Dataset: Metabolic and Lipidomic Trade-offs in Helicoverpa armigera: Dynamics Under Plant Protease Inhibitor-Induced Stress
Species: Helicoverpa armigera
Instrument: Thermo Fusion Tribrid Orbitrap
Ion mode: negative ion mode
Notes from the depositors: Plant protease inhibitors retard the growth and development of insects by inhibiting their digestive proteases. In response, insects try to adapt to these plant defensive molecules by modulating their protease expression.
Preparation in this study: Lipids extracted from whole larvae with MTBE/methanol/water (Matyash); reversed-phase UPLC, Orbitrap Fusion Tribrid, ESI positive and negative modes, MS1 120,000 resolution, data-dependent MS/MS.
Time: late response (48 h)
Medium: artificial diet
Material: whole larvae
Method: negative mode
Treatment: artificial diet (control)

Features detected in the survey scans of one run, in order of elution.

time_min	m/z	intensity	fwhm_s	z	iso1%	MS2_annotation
5.87	452.9226	5.6e5	141	1	8
5.87	384.9352	4.9e5	139	1	8
5.87	316.9477	4.8e5	139	1	6
5.87	520.9100	3.9e5	146	-	-
5.87	605.4424	2.6e5	53	-	-
5.87	621.4373	1.9e5	39	1	43	C36H61O8-
5.87	378.9182	1.6e5	215	1	8
5.87	310.9309	9.6e4	155	1	5
5.90	293.1758	6.5e5	43	1	19	C17H25O4-
5.90	424.1557	1.5e5	18	1	19
5.93	446.9057	1.6e5	210	-	-
5.96	464.3144	8.0e5	14	1	25	C23H47NO6P-
5.96	624.3471	1.4e5	29	-	-
5.96	606.4458	1.1e5	55	-	-
5.99	658.3907	1.1e5	20	-	-
6.02	299.2590	1.0e5	18	1	19
6.11	466.3300	2.8e5	16	1	27
6.26	509.3304	6.9e5	14	1	33
6.32	380.3169	1.0e5	12	1	22	C23H42NO3-
6.35	442.8938	1.3e5	71	-	-
6.37	561.3578	1.1e5	14	1	30	C28H53N2O7S-
6.43	499.2735	1.9e6	16	1	29
6.46	635.4165	1.8e5	14	1	40
6.46	578.8688	1.1e5	64	-	-
6.49	510.8812	1.2e5	68	1	10
6.52	525.2890	2.7e5	18	1	30
6.52	656.8852	1.4e5	121	-	-
6.58	588.8976	2.7e5	167	1	12
6.61	587.3736	4.8e5	14	1	33
6.61	577.3448	3.0e5	14	1	37
6.61	701.3509	1.9e5	18	1	44
6.76	465.3042	2.7e6	14	1	30
6.76	533.2918	2.8e5	18	1	33
6.76	601.2794	1.4e5	14	1	31
6.76	669.2669	1.1e5	18	1	32
6.85	299.2590	1.5e5	32	1	20	C18H35O3-
6.88	355.1581	6.2e5	14	1	12
6.88	491.3200	5.8e5	25	1	31
6.88	394.3324	3.1e5	11	1	27	C24H44NO3-
6.88	477.3431	2.6e5	12	1	33
